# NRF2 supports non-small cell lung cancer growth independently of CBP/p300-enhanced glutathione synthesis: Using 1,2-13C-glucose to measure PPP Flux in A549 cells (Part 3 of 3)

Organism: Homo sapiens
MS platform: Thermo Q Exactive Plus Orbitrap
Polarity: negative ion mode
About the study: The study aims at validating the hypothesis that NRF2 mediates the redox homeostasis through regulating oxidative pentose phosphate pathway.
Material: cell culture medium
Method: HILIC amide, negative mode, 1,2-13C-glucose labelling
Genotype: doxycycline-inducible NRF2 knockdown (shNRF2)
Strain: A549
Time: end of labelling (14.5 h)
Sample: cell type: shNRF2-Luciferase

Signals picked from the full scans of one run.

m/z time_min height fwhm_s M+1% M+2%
96.968 0.15 7.3e4 7 - -
205.025 0.15 7.3e4 3 - -
258.809 0.15 7.2e4 2 - -
337.906 0.16 1.1e6 3 - -
117.927 0.16 9.2e5 45 7 -
381.881 0.16 6.8e5 6 - -
98.023 0.16 6.5e5 10 - -
167.877 0.16 6.1e5 4 - -
383.881 0.16 6.0e5 8 - -
169.876 0.16 5.1e5 3 - -
339.904 0.16 4.8e5 3 - -
257.939 0.16 4.3e5 3 - -
236.953 0.16 4.0e5 44 - -
114.933 0.16 3.9e5 6 - -
249.098 0.16 3.8e5 3 - -
139.998 0.16 3.7e5 2 - -
140.985 0.16 2.9e5 7 - -
272.883 0.16 2.9e5 31 - -
195.905 0.16 2.6e5 12 - -
192.883 0.16 2.3e5 3 - -
118.926 0.16 2.0e5 15 - -
171.873 0.16 2.0e5 3 - -
134.046 0.16 1.9e5 14 - -
112.039 0.16 1.7e5 8 - -
160.934 0.16 1.7e5 7 - -
114.018 0.16 1.5e5 5 - -
259.936 0.16 1.4e5 4 - -
165.030 0.16 1.4e5 3 - -
125.899 0.16 1.3e5 2 - -
348.869 0.16 1.2e5 2 - -
154.014 0.16 1.2e5 1 - -
139.014 0.16 1.2e5 3 - -
147.945 0.16 1.2e5 2 - -
167.009 0.16 1.2e5 2 - -
178.839 0.16 1.2e5 2 - -
82.040 0.16 1.1e5 49 - -
169.874 0.16 1.1e5 6 - -
148.905 0.16 1.1e5 5 - -
249.843 0.16 1.0e5 4 - -
126.055 0.16 8.9e4 2 - -
155.873 0.16 8.6e4 3 - -
192.911 0.16 8.4e4 6 - -
171.831 0.16 8.4e4 2 - -
369.878 0.16 8.4e4 2 - -
181.025 0.16 8.2e4 3 - -
201.905 0.16 7.2e4 8 - -
130.991 0.16 1.2e6 2 - -
119.034 0.16 1.1e6 1 - -
119.016 0.16 1.0e6 2 - -
65.013 0.16 1.0e6 1 - -
127.000 0.16 9.9e5 16 5 -
190.883 0.16 2.6e5 3 - -
146.907 0.16 2.6e5 4 - -
86.023 0.16 2.2e5 15 - -
224.976 0.16 1.7e5 3 - -
370.916 0.16 1.5e5 3 - -
153.030 0.16 1.3e5 9 - -
66.009 0.16 1.0e5 4 - -
111.019 0.16 9.4e4 11 - -
273.883 0.16 7.3e4 4 - -
196.902 0.16 7.0e4 14 - -
87.044 0.16 6.9e5 2 - -
390.847 0.16 2.2e5 4 - -
112.014 0.16 1.5e5 3 - -
112.003 0.16 1.0e5 3 - -
562.874 0.16 8.7e4 5 - -
200.022 0.16 7.2e4 16 - -
101.059 0.17 8.0e5 2 9 -
142.019 0.17 3.6e5 46 18 -
137.009 0.17 1.1e5 9 - -
132.995 0.17 9.1e4 2 - -
201.849 0.17 8.5e4 3 - -
73.028 0.17 1.0e6 13 - -
135.019 0.17 2.7e5 6 - -
560.875 0.17 2.0e5 4 - -
99.019 0.17 1.7e5 14 - -
248.952 0.17 1.5e5 9 - -
110.023 0.17 1.2e5 8 - -
147.962 0.17 1.0e5 5 - -
138.019 0.17 9.8e4 4 - -
247.844 0.17 8.4e4 3 - -
294.982 0.17 8.2e4 4 - -
337.236 0.17 8.0e4 3 - -
249.970 0.18 8.0e5 141 - -
248.847 0.18 5.1e5 4 - -
149.993 0.18 2.0e5 3 - -
217.011 0.18 1.4e5 13 - -
354.086 0.18 1.2e5 3 - -
248.998 0.18 1.2e5 2 - -
99.044 0.18 1.2e5 9 - -
141.055 0.18 8.4e4 12 - -
124.039 0.18 7.5e4 6 - -
85.028 0.18 2.3e5 10 - -
115.002 0.18 2.0e5 6 - -
71.013 0.18 1.9e5 3 - -
111.007 0.18 1.2e5 5 - -
471.943 0.18 1.1e5 7 - -
113.034 0.18 9.4e4 16 - -
142.050 0.18 8.0e4 9 - -
220.995 0.18 6.8e4 14 - -
135.970 0.19 1.0e6 3 - -
96.008 0.19 2.3e5 15 - -
187.046 0.19 1.2e5 16 - -
95.951 0.19 7.0e4 7 - -
97.028 0.19 7.0e4 6 - -
197.118 0.19 6.8e4 4 - -
69.008 0.19 1.6e6 3 - -
119.016 0.19 1.0e6 2 8 -
85.003 0.19 5.0e5 11 - -
63.991 0.19 1.0e5 20 - -
313.931 0.20 3.1e5 41 - -
72.008 0.20 2.8e5 12 - -
100.003 0.20 9.6e4 4 - -
180.041 0.20 8.3e4 4 - -
287.984 0.20 7.0e4 6 - -
135.970 0.20 1.1e6 3 - -
87.044 0.20 8.6e5 16 7 -
188.971 0.20 1.2e5 4 - -
94.028 0.20 8.8e4 5 - -
331.032 0.20 8.1e4 2 - -
118.029 0.20 1.2e5 5 - -
116.079 0.20 8.5e4 4 - -
248.948 0.20 6.9e4 2 - -
129.018 0.21 8.3e4 11 - -
111.044 0.21 7.5e4 7 - -
123.044 0.21 6.9e4 6 - -
141.091 0.21 1.2e5 15 - -
62.984 0.21 7.3e4 6 - -
109.028 0.21 7.1e4 2 - -
95.024 0.22 2.0e5 11 - -
425.123 0.22 1.6e5 8 - -
97.039 0.22 1.5e5 22 - -
119.034 0.22 1.5e6 3 - -
116.971 0.22 1.1e5 4 - -
292.946 0.22 7.4e4 9 - -
283.228 0.22 6.8e4 9 - -
115.075 0.23 9.2e5 7 - -
60.031 0.23 1.4e5 6 - -
62.003 0.23 1.4e5 6 - -
127.075 0.23 1.4e5 27 - -
66.017 0.23 1.3e5 6 - -
169.086 0.23 7.7e4 6 - -
249.100 0.23 4.9e5 6 - -
130.991 0.23 1.1e6 4 - -
281.983 0.23 9.3e4 9 - -
288.909 0.23 8.3e4 5 - -
119.034 0.24 1.4e6 2 - -
101.059 0.24 9.6e5 6 - -
68.013 0.24 1.9e5 32 - -
314.930 0.25 9.7e4 10 - -
135.970 0.26 9.6e5 1 3 -
302.055 0.26 1.3e5 32 - -
128.034 0.26 1.1e5 13 - -
100.039 0.26 8.2e4 8 - -
129.091 0.27 6.6e5 9 - -
169.876 0.27 2.3e5 2 - -
71.013 0.27 2.0e5 15 - -
113.060 0.27 1.1e5 14 - -
268.094 0.27 7.5e4 9 - -
248.846 0.27 4.9e5 5 - -
101.023 0.27 1.8e5 16 - -
155.107 0.27 1.2e5 10 - -
116.971 0.27 1.2e5 5 - -
89.023 0.27 1.2e5 28 - -
143.990 0.27 1.3e5 34 - -
130.991 0.28 1.0e6 3 - -
115.002 0.28 2.1e5 16 - -
398.123 0.28 8.9e4 23 - -
248.948 0.29 8.9e4 2 - -
196.994 0.29 2.4e5 43 - -
169.876 0.29 2.1e5 2 - -
135.970 0.30 1.0e6 4 - -
126.904 0.30 1.7e5 9 - -
124.990 0.31 1.4e5 25 - -
145.086 0.31 7.0e4 2 - -
249.100 0.31 4.9e5 5 - -
278.000 0.31 1.9e5 42 - -
120.037 0.31 1.1e5 19 - -
143.020 0.32 7.4e4 13 - -
169.876 0.33 2.1e5 3 - -
119.034 0.34 1.5e6 6 - -
69.008 0.34 1.4e6 3 - -
105.045 0.34 1.2e5 17 - -
130.991 0.34 1.0e6 3 - -
135.970 0.35 9.8e5 3 - -
248.846 0.35 5.0e5 5 - -
604.851 0.35 7.3e4 11 - -
232.979 0.36 1.4e5 15 - -
146.907 0.36 1.3e5 3 - -
169.876 0.36 2.4e5 3 - -
121.943 0.36 1.1e5 7 - -
248.944 0.36 8.8e4 4 - -
127.039 0.37 1.0e5 15 - -
323.961 0.37 9.4e4 18 - -
137.985 0.37 8.3e4 22 - -
92.032 0.37 6.8e4 19 - -
73.028 0.38 7.8e5 6 5 -
267.233 0.38 7.6e4 8 - -
61.019 0.39 1.6e5 3 - -
127.000 0.40 8.3e5 2 - -
